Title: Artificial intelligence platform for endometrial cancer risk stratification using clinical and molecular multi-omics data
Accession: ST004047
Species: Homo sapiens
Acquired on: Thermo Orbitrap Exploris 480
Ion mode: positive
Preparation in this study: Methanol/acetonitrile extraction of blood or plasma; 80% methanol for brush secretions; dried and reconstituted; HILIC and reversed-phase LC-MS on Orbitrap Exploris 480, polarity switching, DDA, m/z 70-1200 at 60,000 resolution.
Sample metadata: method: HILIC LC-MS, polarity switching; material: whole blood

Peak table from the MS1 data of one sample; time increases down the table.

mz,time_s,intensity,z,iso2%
256.264,61,9.9e5,-,-
473.362,61,8.0e5,-,-
349.183,61,7.9e5,-,-
445.331,61,7.1e5,-,-
104.071,61,5.0e5,-,-
316.284,61,4.7e5,-,-
288.199,61,4.5e5,-,-
327.201,62,5.5e6,1,-
346.331,62,4.9e6,-,-
344.228,62,4.0e6,1,-
727.499,62,1.4e6,2,-
591.461,62,1.2e6,1,-
422.100,62,1.2e6,-,-
417.336,62,6.4e5,-,-
613.445,62,5.2e5,-,-
431.315,63,2.0e6,1,-
405.373,63,1.5e6,1,-
280.264,63,1.3e6,-,-
523.434,63,7.6e5,-,-
130.065,63,2.7e6,-,-
332.331,63,2.2e6,1,-
519.404,63,1.8e6,-,-
517.388,63,9.3e5,-,-
389.341,63,7.8e5,-,-
616.463,63,7.7e5,-,-
539.447,63,5.8e5,-,-
207.110,64,4.3e6,-,-
595.421,64,1.4e6,2,-
223.084,64,1.2e6,-,-
347.335,64,9.1e5,-,-
112.896,64,9.0e5,-,-
98.060,64,6.9e5,-,-
103.131,64,6.9e5,-,-
97.076,64,6.2e5,-,-
165.066,64,5.7e5,-,-
249.185,64,5.1e5,-,-
125.107,65,4.3e6,-,-
234.207,65,7.2e5,-,-
122.081,65,6.6e5,-,-
331.205,65,4.0e6,1,-
371.228,66,2.3e6,1,-
143.118,66,1.8e6,-,-
127.095,66,7.5e5,-,-
242.284,67,4.3e6,1,-
388.254,67,3.4e6,1,-
580.501,67,7.9e5,-,-
467.372,67,6.2e5,-,-
280.235,67,1.5e6,-,-
617.435,67,1.3e6,-,-
749.512,67,9.1e5,2,-
463.341,67,7.7e5,-,-
461.362,67,7.6e5,-,-
167.118,67,5.5e5,-,-
401.341,68,5.7e5,-,-
270.279,68,4.9e5,-,-
194.104,68,5.4e5,-,-
207.087,69,1.7e6,-,-
615.461,69,1.5e6,-,-
124.087,69,1.1e6,-,-
336.063,69,8.5e5,-,-
254.212,69,7.9e5,-,-
253.170,69,6.0e5,-,-
463.378,70,4.9e5,-,-
432.280,71,2.5e6,1,-
227.212,71,1.8e6,-,-
146.060,71,1.7e6,-,-
210.185,71,1.6e6,1,-
415.254,71,8.9e5,-,-
617.936,71,7.8e5,-,-
244.264,71,7.3e5,-,-
270.218,71,5.5e5,-,-
599.464,72,1.1e6,-,-
315.134,72,1.1e6,-,-
576.470,73,2.3e6,-,-
218.212,73,2.1e6,-,-
175.087,73,1.4e6,-,-
84.044,73,8.6e5,-,-
878.568,73,8.4e5,-,-
157.076,73,7.5e5,-,-
129.066,73,7.2e5,-,-
520.407,73,7.0e5,-,-
541.386,73,5.9e5,-,-
246.152,74,3.7e6,-,-
83.060,74,2.2e6,-,-
558.459,74,2.1e6,-,-
333.144,74,1.4e6,-,-
75.100,74,1.3e6,-,-
284.331,74,1.2e6,1,-
116.071,74,7.2e5,-,-
106.086,74,6.2e5,-,-
88.076,74,5.1e5,-,-
874.666,74,4.7e5,-,-
288.254,74,2.1e6,1,-
130.086,74,1.4e6,-,-
449.362,74,1.1e6,1,-
129.102,74,5.3e5,-,-
136.039,75,3.8e6,-,-
108.044,75,5.6e5,-,-
816.589,76,5.2e6,1,-
872.652,76,7.9e5,-,-
